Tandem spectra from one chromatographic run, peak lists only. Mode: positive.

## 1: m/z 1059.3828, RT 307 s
| m/z | rel. int. |
|---|---|
| 89.9902 | 20 |
| 93.0040 | 20 |
| 100.0488 | 20 |
| 203.1097 | 20 |
| 208.0870 | 20 |
| 241.1608 | 20 |
| 320.2518 | 20 |
| 407.0232 | 20 |
| 425.1512 | 20 |
| 430.6806 | 20 |
| 435.8965 | 20 |
| 780.5374 | 40 |
| 781.5233 | 40 |
| 1059.3865 | 999 |

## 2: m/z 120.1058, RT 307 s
| m/z | rel. int. |
|---|---|
| 43.0185 | 59 |
| 44.0534 | 24 |
| 45.0590 | 24 |
| 55.0584 | 12 |
| 56.0525 | 12 |
| 58.0673 | 845 |
| 59.0740 | 356 |
| 60.0839 | 71 |
| 61.0288 | 24 |
| 74.0993 | 24 |
| 77.0435 | 36 |
| 102.0960 | 999 |
| 103.0596 | 24 |
| 120.1044 | 81 |

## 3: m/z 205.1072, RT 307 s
| m/z | rel. int. |
|---|---|
| 44.0496 | 20 |
| 45.0599 | 20 |
| 46.0645 | 40 |
| 47.0676 | 20 |
| 58.0341 | 20 |
| 60.0817 | 462 |
| 67.0473 | 20 |
| 71.0596 | 20 |
| 74.0110 | 80 |
| 85.0278 | 100 |
| 86.0390 | 40 |
| 100.0249 | 999 |
| 134.0599 | 40 |
| 146.0300 | 100 |

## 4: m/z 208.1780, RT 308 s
| m/z | rel. int. |
|---|---|
| 60.0839 | 78 |
| 61.0914 | 78 |
| 64.9874 | 78 |
| 79.9734 | 78 |
| 84.9980 | 78 |
| 96.9842 | 78 |
| 99.0476 | 78 |
| 100.0221 | 156 |
| 103.0268 | 78 |
| 123.0689 | 156 |
| 178.1260 | 156 |
| 192.1458 | 234 |
| 193.1581 | 312 |
| 208.1782 | 999 |

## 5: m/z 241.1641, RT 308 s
| m/z | rel. int. |
|---|---|
| 40.9615 | 146 |
| 58.0662 | 207 |
| 84.0844 | 72 |
| 94.9316 | 96 |
| 96.9317 | 211 |
| 98.1002 | 96 |
| 98.9791 | 771 |
| 128.1164 | 48 |
| 144.1071 | 48 |
| 168.1068 | 48 |
| 178.8827 | 209 |
| 193.1542 | 48 |
| 196.1030 | 177 |
| 241.1651 | 999 |

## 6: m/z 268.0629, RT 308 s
| m/z | rel. int. |
|---|---|
| 98.9777 | 999 |
| 136.0656 | 666 |
| 177.0341 | 333 |
| 180.9884 | 285 |
| 181.0886 | 285 |
| 182.9410 | 285 |
| 195.9967 | 333 |
| 196.9620 | 333 |
| 206.0989 | 333 |
| 222.2789 | 333 |
| 223.9877 | 666 |
| 229.9562 | 333 |
| 240.2690 | 333 |
| 241.1608 | 999 |

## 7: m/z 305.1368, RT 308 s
| m/z | rel. int. |
|---|---|
| 71.8984 | 250 |
| 72.0761 | 250 |
| 95.0673 | 500 |
| 110.0762 | 749 |
| 112.0965 | 500 |
| 150.0586 | 999 |
| 200.0946 | 500 |
| 214.1042 | 500 |
| 226.1065 | 749 |
| 232.1158 | 500 |
| 242.0936 | 500 |
| 243.1268 | 999 |
| 261.1483 | 500 |
| 270.0992 | 500 |

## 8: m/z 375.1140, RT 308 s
| m/z | rel. int. |
|---|---|
| 59.0481 | 29 |
| 61.0826 | 29 |
| 74.0872 | 29 |
| 76.0047 | 29 |
| 94.9344 | 29 |
| 99.0924 | 29 |
| 110.0732 | 29 |
| 150.0638 | 29 |
| 153.1004 | 29 |
| 160.9078 | 29 |
| 176.8790 | 999 |
| 178.8789 | 197 |
| 276.8388 | 88 |
| 375.1136 | 59 |

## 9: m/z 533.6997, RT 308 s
| m/z | rel. int. |
|---|---|
| 48.0737 | 250 |
| 51.0736 | 250 |
| 77.1040 | 250 |
| 104.8536 | 250 |
| 123.9388 | 250 |
| 144.0194 | 250 |
| 161.9846 | 250 |
| 170.0383 | 250 |
| 176.8846 | 999 |
| 177.8878 | 250 |
| 178.8770 | 250 |
| 206.0727 | 250 |
| 247.9672 | 500 |
| 293.8680 | 749 |

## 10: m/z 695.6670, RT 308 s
| m/z | rel. int. |
|---|---|
| 176.8902 | 999 |
| 178.8413 | 500 |
| 221.7742 | 500 |
| 290.3061 | 500 |
| 333.2759 | 500 |
| 347.7092 | 500 |
| 348.6638 | 500 |
| 349.4068 | 500 |
| 363.4203 | 500 |
| 374.7299 | 500 |
| 405.9238 | 500 |
| 414.3597 | 500 |
| 421.0521 | 500 |
| 527.8097 | 999 |

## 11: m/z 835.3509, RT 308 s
| m/z | rel. int. |
|---|---|
| 139.8788 | 200 |
| 158.0558 | 200 |
| 176.8790 | 999 |
| 275.2813 | 200 |
| 291.3319 | 200 |
| 293.1409 | 200 |
| 313.7885 | 200 |
| 337.7370 | 200 |
| 405.1766 | 200 |
| 449.0036 | 200 |
| 573.8415 | 400 |
| 590.6441 | 400 |
| 606.6814 | 400 |
| 696.2917 | 400 |

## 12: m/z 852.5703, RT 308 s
| m/z | rel. int. |
|---|---|
| 46.0759 | 250 |
| 122.0839 | 250 |
| 176.8790 | 500 |
| 193.0820 | 250 |
| 296.7202 | 250 |
| 335.6894 | 250 |
| 337.3755 | 250 |
| 338.8019 | 250 |
| 648.5947 | 500 |
| 719.3605 | 500 |
| 728.5644 | 999 |
| 737.3763 | 500 |
| 748.7272 | 500 |
| 835.3770 | 750 |

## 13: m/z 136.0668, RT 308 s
| m/z | rel. int. |
|---|---|
| 43.0195 | 41 |
| 55.0563 | 230 |
| 58.0652 | 166 |
| 59.0740 | 83 |
| 65.0384 | 83 |
| 67.0312 | 124 |
| 72.0821 | 166 |
| 91.0572 | 207 |
| 92.0280 | 207 |
| 94.0410 | 83 |
| 107.0525 | 124 |
| 109.0142 | 83 |
| 119.0380 | 999 |
| 136.0656 | 259 |

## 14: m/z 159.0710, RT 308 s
| m/z | rel. int. |
|---|---|
| 40.0474 | 200 |
| 43.0222 | 200 |
| 51.9025 | 200 |
| 54.9854 | 400 |
| 71.9545 | 400 |
| 72.0845 | 400 |
| 86.0077 | 200 |
| 97.0161 | 200 |
| 98.9763 | 999 |
| 115.0546 | 200 |
| 119.0426 | 200 |
| 129.0679 | 200 |
| 133.9168 | 200 |
| 138.8850 | 200 |

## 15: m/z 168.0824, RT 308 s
| m/z | rel. int. |
|---|---|
| 41.0398 | 34 |
| 42.0333 | 17 |
| 56.0504 | 28 |
| 67.0427 | 14 |
| 68.0511 | 156 |
| 80.0514 | 39 |
| 81.0466 | 24 |
| 82.0542 | 51 |
| 83.0630 | 52 |
| 95.0618 | 999 |
| 97.0784 | 127 |
| 107.0626 | 117 |
| 109.0670 | 151 |
| 124.0891 | 86 |

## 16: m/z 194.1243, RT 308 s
| m/z | rel. int. |
|---|---|
| 41.0398 | 235 |
| 43.0222 | 118 |
| 58.0684 | 353 |
| 68.0534 | 235 |
| 82.0517 | 235 |
| 83.0630 | 235 |
| 95.0604 | 809 |
| 97.0770 | 235 |
| 107.0525 | 789 |
| 109.0714 | 235 |
| 124.0938 | 235 |
| 132.0482 | 235 |
| 135.0495 | 999 |
| 148.0461 | 235 |

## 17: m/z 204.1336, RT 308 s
| m/z | rel. int. |
|---|---|
| 43.0554 | 34 |
| 46.0664 | 87 |
| 57.0353 | 22 |
| 58.0662 | 22 |
| 60.0807 | 126 |
| 70.0668 | 34 |
| 71.0501 | 79 |
| 85.0291 | 999 |
| 88.0899 | 22 |
| 99.0476 | 22 |
| 102.9727 | 34 |
| 144.1004 | 22 |
| 158.1336 | 60 |
| 204.1366 | 22 |

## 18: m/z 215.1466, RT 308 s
| m/z | rel. int. |
|---|---|
| 58.0694 | 36 |
| 60.0828 | 36 |
| 61.0102 | 36 |
| 64.0932 | 36 |
| 70.0632 | 107 |
| 71.0501 | 36 |
| 72.0821 | 999 |
| 85.0330 | 107 |
| 96.0441 | 36 |
| 98.0599 | 36 |
| 98.9791 | 36 |
| 100.0797 | 36 |
| 114.0603 | 36 |
| 154.8653 | 36 |

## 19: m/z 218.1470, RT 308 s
| m/z | rel. int. |
|---|---|
| 41.0344 | 19 |
| 43.0185 | 76 |
| 44.0506 | 19 |
| 45.0373 | 19 |
| 60.0817 | 76 |
| 69.0354 | 57 |
| 85.0291 | 278 |
| 87.0470 | 157 |
| 113.0614 | 590 |
| 115.0410 | 160 |
| 141.0564 | 38 |
| 145.0806 | 38 |
| 155.0665 | 38 |
| 159.0699 | 999 |

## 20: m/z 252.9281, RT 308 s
| m/z | rel. int. |
|---|---|
| 40.9633 | 333 |
| 43.9546 | 285 |
| 45.9892 | 285 |
| 63.8987 | 333 |
| 82.0657 | 333 |
| 85.0291 | 333 |
| 94.9303 | 999 |
| 96.0826 | 666 |
| 113.0614 | 666 |
| 141.1399 | 333 |
| 159.0716 | 666 |
| 178.8790 | 333 |
| 179.0896 | 333 |
| 216.2153 | 333 |

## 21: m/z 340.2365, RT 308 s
| m/z | rel. int. |
|---|---|
| 44.0534 | 78 |
| 45.9778 | 78 |
| 58.0662 | 78 |
| 94.9303 | 155 |
| 96.9303 | 78 |
| 148.0512 | 78 |
| 176.8828 | 999 |
| 177.8879 | 233 |
| 178.8790 | 918 |
| 241.1521 | 78 |
| 258.2766 | 78 |
| 263.1508 | 78 |
| 295.1730 | 155 |
| 296.0477 | 78 |

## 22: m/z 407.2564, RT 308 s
| m/z | rel. int. |
|---|---|
| 46.0674 | 200 |
| 108.0012 | 200 |
| 113.0748 | 200 |
| 120.0814 | 400 |
| 176.8772 | 400 |
| 178.8790 | 200 |
| 215.1235 | 200 |
| 241.1587 | 200 |
| 285.1381 | 200 |
| 287.1683 | 200 |
| 318.0751 | 200 |
| 320.1815 | 200 |
| 362.1971 | 599 |
| 407.2615 | 999 |

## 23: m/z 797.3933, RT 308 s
| m/z | rel. int. |
|---|---|
| 140.8945 | 500 |
| 176.8828 | 999 |
| 194.7828 | 500 |
| 313.6641 | 500 |
| 314.7603 | 500 |
| 401.2148 | 500 |
| 407.2643 | 500 |
| 474.5476 | 500 |
| 475.4450 | 500 |
| 544.5359 | 500 |
| 582.6486 | 500 |
| 583.6328 | 500 |
| 591.6592 | 500 |
| 592.5141 | 500 |

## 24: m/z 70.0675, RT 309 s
| m/z | rel. int. |
|---|---|
| 41.0425 | 85 |
| 42.0343 | 170 |
| 43.0554 | 170 |
| 45.0439 | 73 |
| 51.0224 | 73 |
| 53.0406 | 73 |
| 54.0360 | 85 |
| 54.4687 | 73 |
| 55.0052 | 73 |
| 55.3037 | 73 |
| 55.5287 | 73 |
| 55.8611 | 73 |
| 68.0453 | 85 |
| 70.0691 | 999 |

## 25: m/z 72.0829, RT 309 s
| m/z | rel. int. |
|---|---|
| 41.0308 | 45 |
| 41.1966 | 52 |
| 42.0343 | 948 |
| 48.0796 | 52 |
| 48.4937 | 52 |
| 48.9135 | 52 |
| 51.2596 | 52 |
| 53.0406 | 104 |
| 54.7325 | 104 |
| 55.0553 | 208 |
| 56.0514 | 999 |
| 57.0597 | 260 |
| 57.6696 | 52 |
| 70.0656 | 52 |

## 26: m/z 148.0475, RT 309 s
| m/z | rel. int. |
|---|---|
| 41.0407 | 17 |
| 44.9807 | 50 |
| 46.9963 | 337 |
| 58.0684 | 33 |
| 59.0729 | 33 |
| 64.9308 | 33 |
| 67.0577 | 33 |
| 74.0074 | 999 |
| 87.0182 | 33 |
| 88.0239 | 207 |
| 102.0038 | 113 |
| 106.9057 | 33 |
| 120.0167 | 50 |
| 133.0271 | 50 |

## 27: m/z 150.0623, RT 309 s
| m/z | rel. int. |
|---|---|
| 44.0524 | 18 |
| 44.9836 | 37 |
| 53.0396 | 37 |
| 56.0514 | 898 |
| 61.0113 | 999 |
| 66.0442 | 37 |
| 74.0232 | 73 |
| 76.0047 | 55 |
| 77.0078 | 37 |
| 84.0509 | 37 |
| 87.0313 | 73 |
| 102.0620 | 37 |
| 104.0565 | 55 |
| 133.0352 | 37 |

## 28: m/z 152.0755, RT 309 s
| m/z | rel. int. |
|---|---|
| 41.9232 | 285 |
| 56.0514 | 999 |
| 61.0113 | 666 |
| 63.0099 | 999 |
| 77.0399 | 333 |
| 78.0348 | 333 |
| 79.0561 | 999 |
| 87.0116 | 333 |
| 106.0631 | 666 |
| 107.0786 | 666 |
| 124.0860 | 666 |
| 134.0648 | 666 |
| 137.1514 | 333 |
| 138.9380 | 333 |

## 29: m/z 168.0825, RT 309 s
| m/z | rel. int. |
|---|---|
| 41.0389 | 24 |
| 42.0343 | 11 |
| 56.0504 | 13 |
| 67.0427 | 16 |
| 68.0499 | 226 |
| 78.0360 | 11 |
| 80.0501 | 67 |
| 82.0542 | 62 |
| 83.0630 | 70 |
| 95.0618 | 999 |
| 97.0784 | 129 |
| 107.0641 | 157 |
| 109.0656 | 191 |
| 124.0922 | 91 |

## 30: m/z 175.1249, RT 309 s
| m/z | rel. int. |
|---|---|
| 60.0589 | 133 |
| 68.0499 | 88 |
| 70.0656 | 999 |
| 73.0098 | 44 |
| 74.0038 | 88 |
| 84.0483 | 44 |
| 85.0524 | 44 |
| 96.0661 | 44 |
| 98.0599 | 44 |
| 104.9256 | 44 |
| 106.9071 | 44 |
| 110.0718 | 44 |
| 132.0417 | 88 |
| 157.0768 | 88 |

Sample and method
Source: Homo sapiens
MS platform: ABI Sciex 6600 TripleTOF
Sample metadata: material: breast cancer cells; strain: MCF-7; genotype: YEATS6 knockdown; sample source: MCF-7 cell; chromatography: Reversed phase; ACQUITY UPLC BEH Amide (100 x 2.1mm,1.7um)
Study: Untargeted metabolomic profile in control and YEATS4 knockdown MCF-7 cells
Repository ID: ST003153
